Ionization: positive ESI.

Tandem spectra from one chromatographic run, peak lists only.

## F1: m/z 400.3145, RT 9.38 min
113.0707(0.12) 133.9713(0.11) 141.0576(0.10) 190.8798(0.08)
192.9038(0.07) 214.9789(0.10) 227.1201(0.07) 282.2789(0.33)
313.9178(0.10) 357.9823(0.11) 367.9994(0.08) 368.9808(0.11)
378.0025(0.06) 378.9940(0.09) 400.3132(1.00)

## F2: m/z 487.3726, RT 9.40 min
90.9760(0.27) 149.0317(0.22) 186.9728(0.39) 217.0354(0.43)
282.2765(0.26) 309.0576(0.25) 321.1379(0.27) 371.2615(0.25)
413.8057(0.23) 419.0094(0.19) 425.1020(0.19) 469.2349(0.18)
472.3686(0.26) 485.2932(0.19) 485.3381(1.00) 485.3946(0.19)

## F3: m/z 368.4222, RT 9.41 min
130.0968(0.09) 160.0355(0.04) 168.0291(0.03) 185.8872(0.03)
238.9254(0.03) 298.9861(0.03) 308.1579(0.03) 328.0539(0.05)
354.9876(0.04) 366.3323(0.03) 366.3762(0.03) 366.4261(0.06)
368.4265(1.00)

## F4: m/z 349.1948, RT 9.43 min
85.1009(0.32) 86.0576(0.39) 165.0878(0.32) 233.1197(0.27)
236.9030(0.29) 261.1332(0.34) 291.1657(0.31) 312.7633(0.36)
315.1622(0.61) 331.1364(0.27) 333.2043(0.29) 333.2456(0.29)
347.1345(0.37) 347.1780(1.00) 347.2239(0.27) 347.2585(0.34)

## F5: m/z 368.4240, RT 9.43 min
130.0974(0.11) 150.1013(0.05) 189.0559(0.05) 195.1053(0.05)
203.0511(0.04) 203.1025(0.04) 203.1344(0.05) 208.9115(0.08)
237.1099(0.04) 247.0257(0.05) 293.1360(0.05) 312.9295(0.04)
349.2133(0.08) 366.1472(0.06) 366.2564(0.04) 366.2968(0.04)
366.4124(0.14) 368.4269(1.00)

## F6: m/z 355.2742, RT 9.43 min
76.9301(0.42) 90.9743(0.42) 103.0751(0.47) 147.9971(0.62)
150.1255(0.32) 164.0978(0.39) 167.1765(0.42) 181.0821(0.24)
192.1460(0.38) 267.1171(0.25) 293.1574(0.41) 353.2600(0.44)
353.3058(0.37) 353.3572(1.00)

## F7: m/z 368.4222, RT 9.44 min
83.0848(0.03) 113.0688(0.11) 114.0623(0.07) 131.0824(0.05)
158.9637(0.04) 161.9687(0.04) 183.0438(0.04) 203.0352(0.05)
221.1297(0.04) 241.1922(0.03) 255.1291(0.04) 257.0707(0.04)
282.2863(0.04) 300.8094(0.04) 321.1221(0.04) 349.1927(0.03)
350.3798(0.05) 351.2293(0.04) 366.1432(0.04) 366.3667(0.03)
368.4256(1.00)

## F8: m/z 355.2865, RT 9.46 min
181.1693(0.07) 190.8968(0.04) 191.1043(0.10) 191.1740(0.05)
192.0697(0.04) 208.1095(0.06) 217.1039(0.07) 227.0112(0.04)
239.1560(0.05) 335.2104(0.06) 353.1607(0.04) 353.3569(0.11)
355.2817(1.00)

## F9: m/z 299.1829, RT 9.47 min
140.9852(0.07) 184.0830(0.08) 184.8882(0.13) 195.1245(0.08)
200.9941(0.08) 229.0313(0.06) 233.0158(0.15) 240.1425(0.09)
240.2379(0.07) 243.1390(0.07) 256.9189(0.10) 267.1671(0.06)
283.1612(0.16) 297.0890(0.05) 297.1187(0.08) 299.1794(1.00)

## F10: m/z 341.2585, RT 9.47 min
119.0604(0.34) 137.0564(0.36) 144.0794(0.31) 169.0871(0.38)
170.1593(0.40) 177.1638(0.34) 199.0047(0.36) 223.0924(0.33)
238.9990(0.29) 243.1610(0.34) 248.9742(0.33) 282.2754(0.29)
322.9822(0.52) 325.0710(0.28) 327.1961(0.45) 338.3272(0.33)
339.3513(1.00)

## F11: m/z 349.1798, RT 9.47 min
151.1037(0.72) 235.0546(0.53) 237.1267(0.72) 264.1734(0.64)
293.1386(0.86) 308.9008(0.53) 311.1447(0.50) 346.8788(0.64)
347.1487(0.75) 347.1845(1.00)

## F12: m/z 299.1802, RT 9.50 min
129.9905(0.13) 133.0961(0.04) 137.9198(0.06) 218.9413(0.07)
219.9803(0.06) 234.8897(0.06) 252.1001(0.05) 253.9150(0.06)
255.0821(0.06) 283.1700(0.05) 297.1266(0.04) 297.2119(0.07)
299.1835(1.00)

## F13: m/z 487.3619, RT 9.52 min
117.9567(0.06) 123.1168(0.11) 138.9076(0.09) 151.0736(0.07)
173.1304(0.06) 174.9875(0.06) 181.0484(0.06) 260.9279(0.08)
269.1976(0.07) 304.9821(0.08) 310.3076(0.08) 311.2611(0.08)
324.9601(0.07) 349.1806(0.08) 368.3242(0.06) 381.9426(0.07)
418.7471(0.07) 432.2576(0.08) 440.8150(0.06) 445.3058(0.08)
484.3763(0.05) 485.2206(0.06) 485.3515(0.28) 487.3640(1.00)

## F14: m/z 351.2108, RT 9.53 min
123.0779(0.07) 166.9214(0.06) 185.0992(0.05) 198.9593(0.07)
231.0115(0.07) 233.1153(0.06) 251.1139(0.07) 277.1864(0.06)
308.8600(0.06) 310.1306(0.05) 349.1863(1.00) 349.2729(0.05)
351.2141(0.58)

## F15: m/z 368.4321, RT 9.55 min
113.0703(0.49) 124.0727(0.51) 131.0780(0.51) 132.9889(1.00)
211.1285(0.63) 217.1223(0.51) 235.0901(0.49) 237.1024(0.59)
279.1179(0.44) 291.0958(0.49) 325.2935(0.66) 336.1358(0.41)
349.1982(0.41) 365.1925(0.54) 366.4101(0.39)

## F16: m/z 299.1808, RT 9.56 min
122.0955(0.07) 132.9857(0.06) 143.0855(0.07) 145.0236(0.08)
181.0864(0.08) 192.1376(0.07) 210.8920(0.06) 239.1424(0.07)
253.1782(0.13) 259.1327(0.08) 263.2394(0.06) 265.9100(0.06)
283.1722(0.15) 284.0704(0.12) 299.1827(1.00)

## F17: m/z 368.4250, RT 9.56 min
80.9464(0.03) 95.0839(0.04) 130.0965(0.09) 131.0831(0.07)
167.0356(0.06) 175.1136(0.05) 191.1086(0.04) 199.0718(0.07)
221.1430(0.04) 229.2086(0.05) 251.8919(0.05) 268.2658(0.05)
310.1271(0.04) 319.2071(0.06) 368.4236(1.00)

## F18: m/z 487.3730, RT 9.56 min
158.9583(0.33) 217.9831(0.48) 273.2016(0.52) 282.8875(0.47)
312.0091(0.31) 317.2112(0.36) 319.1329(0.45) 338.9283(0.38)
410.7828(0.33) 466.9988(0.34) 484.4212(0.33) 485.3491(1.00)

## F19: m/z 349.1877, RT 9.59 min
101.0619(0.03) 181.9534(0.04) 236.8898(0.03) 283.1493(0.03)
288.0612(0.02) 288.1967(0.02) 347.1530(0.07) 347.1897(0.09)
349.1830(1.00)

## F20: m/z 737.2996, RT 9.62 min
80.9433(0.12) 90.9762(0.08) 123.0417(0.09) 173.0570(0.08)
175.1279(0.06) 200.1536(0.12) 217.1122(0.09) 221.1337(0.06)
229.1286(0.10) 243.0759(0.07) 281.2417(0.07) 283.1231(0.10)
283.2522(0.06) 305.1619(0.06) 313.2122(0.08) 339.3404(0.07)
351.2234(0.07) 391.1600(0.07) 399.2748(0.06) 409.3849(0.06)
425.3895(0.06) 450.2940(0.07) 457.2605(0.06) 563.3685(0.06)
569.3864(1.00) 570.3784(0.24) 599.0540(0.06) 654.4578(0.10)
656.4522(0.06) 676.4770(0.11) 684.4592(0.06) 734.4888(0.07)
734.5620(0.06) 734.8458(0.06) 735.4772(0.21) 735.5598(0.06)

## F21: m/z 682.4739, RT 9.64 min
115.0735(0.08) 136.1023(0.12) 158.9854(0.08) 175.1110(0.08)
199.2063(0.11) 239.1148(0.09) 283.2059(0.12) 283.2646(0.08)
292.2941(0.10) 301.0064(0.09) 307.9698(0.08) 351.1692(0.08)
359.2178(0.08) 371.2396(0.11) 429.7807(0.08) 431.0068(0.08)
508.9423(0.09) 515.1373(0.09) 516.0279(0.11) 519.3486(0.07)
552.3527(0.08) 556.0746(0.08) 577.4176(0.08) 607.0057(0.08)
625.3905(0.08) 644.9280(0.08) 644.9584(0.07) 679.4551(0.16)
679.4977(0.16) 679.9957(0.16) 680.4880(0.07) 680.6929(0.08)
682.4752(1.00)

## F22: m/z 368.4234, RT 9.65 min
113.0645(0.06) 130.0983(0.05) 131.0847(0.03) 137.0608(0.03)
156.1412(0.02) 176.0433(0.03) 245.0892(0.03) 344.8932(0.03)
346.9302(0.03) 366.1961(0.04) 366.4084(0.03) 368.4254(1.00)

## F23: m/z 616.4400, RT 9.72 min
123.9943(0.14) 164.9547(0.17) 228.9083(0.28) 243.9418(0.31)
245.9330(0.40) 247.9308(0.14) 265.9436(0.28) 268.9315(0.19)
269.9366(0.32) 270.9204(0.15) 274.9333(0.24) 279.1270(0.14)
285.9597(0.15) 288.9340(0.23) 289.9426(0.19) 290.9253(0.22)
292.9233(0.18) 309.3294(0.18) 311.3204(0.14) 329.9597(0.39)
331.9550(0.53) 332.9319(0.16) 334.9329(0.15) 391.2923(0.15)
394.0124(0.13) 411.9745(0.19) 413.9775(0.25) 457.9862(0.17)
475.9938(0.23) 477.9885(0.31) 496.0020(0.13) 539.9969(0.67)
558.0178(0.24) 571.1052(0.13) 614.4551(0.14) 616.4321(1.00)

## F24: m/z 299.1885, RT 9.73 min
90.9818(0.63) 91.9803(0.53) 132.1033(0.79) 133.0832(0.66)
150.1014(0.61) 191.1293(0.50) 238.0944(0.89) 239.1967(0.45)
239.2392(0.50) 283.1706(1.00) 297.2479(0.79)

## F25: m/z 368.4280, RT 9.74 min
81.0672(0.04) 112.0872(0.03) 113.0745(0.05) 115.0493(0.03)
129.9769(0.03) 131.0737(0.04) 237.1019(0.02) 239.1502(0.03)
239.2360(0.02) 256.0928(0.04) 256.9899(0.02) 268.9944(0.02)
296.8966(0.02) 351.2104(0.04) 354.6796(0.04) 366.2039(0.02)
366.4058(0.05) 368.4255(1.00)

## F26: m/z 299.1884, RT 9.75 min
124.0794(0.33) 129.9902(0.51) 149.1312(0.35) 181.0879(0.45)
183.0912(0.45) 191.8815(0.67) 236.9929(0.35) 248.1134(0.41)
256.9143(1.00) 297.1956(0.35)

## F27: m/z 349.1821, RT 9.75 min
151.0970(0.03) 152.0908(0.05) 180.9928(0.04) 204.0710(0.04)
207.1190(0.05) 230.9689(0.04) 287.1566(0.03) 289.1465(0.05)
303.1339(0.03) 347.1631(0.10) 349.1845(1.00)

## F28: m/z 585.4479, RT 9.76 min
80.9487(0.10) 82.9376(0.03) 124.0862(0.03) 163.0717(0.04)
180.8739(0.03) 191.9019(0.03) 200.9504(0.04) 215.0608(0.03)
217.0882(0.04) 248.8604(0.07) 249.1130(0.03) 267.1652(0.05)
270.0354(0.03) 280.1959(0.03) 290.0650(0.03) 297.0347(0.04)
297.2996(0.03) 300.1663(0.04) 309.1793(0.04) 320.1191(0.03)
325.8503(0.03) 331.2852(0.03) 333.1967(0.05) 352.9194(0.03)
352.9571(0.06) 357.2022(0.04) 399.2296(0.04) 412.7599(0.04)
493.8575(0.03) 529.3781(0.03) 536.3269(0.03) 540.0099(0.05)
548.1666(0.05) 567.4029(0.04) 582.5229(0.05) 585.4480(1.00)

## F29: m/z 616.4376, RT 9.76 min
146.9642(0.14) 185.9460(0.18) 204.9713(0.36) 228.9794(0.13)
229.9187(0.15) 241.9384(0.14) 243.9399(0.28) 244.9264(0.23)
245.9384(0.70) 246.9205(0.34) 247.9309(0.23) 250.9144(0.24)
263.9342(0.14) 265.9420(0.29) 266.9311(0.22) 267.9435(0.15)
269.9300(0.35) 285.9509(0.15) 287.9416(0.38) 289.9441(0.32)
311.9414(0.19) 331.9598(0.45) 332.9437(0.19) 351.9590(0.20)
352.0542(0.13) 391.9787(0.18) 393.9716(0.44) 398.9603(0.16)
411.9739(0.17) 413.9683(0.33) 415.9752(0.31) 449.2480(0.14)
475.9952(0.41) 477.9842(0.34) 540.0089(1.00) 558.0227(0.52)

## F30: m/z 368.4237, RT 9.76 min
113.0717(0.04) 123.0397(0.05) 125.0989(0.04) 130.0998(0.04)
137.0583(0.06) 163.1537(0.03) 165.1290(0.06) 168.8925(0.03)
238.1132(0.03) 267.1053(0.05) 287.1454(0.05) 292.1923(0.04)
306.1767(0.05) 309.9363(0.03) 334.1951(0.03) 365.2000(0.06)
366.1519(0.07) 368.4250(1.00)
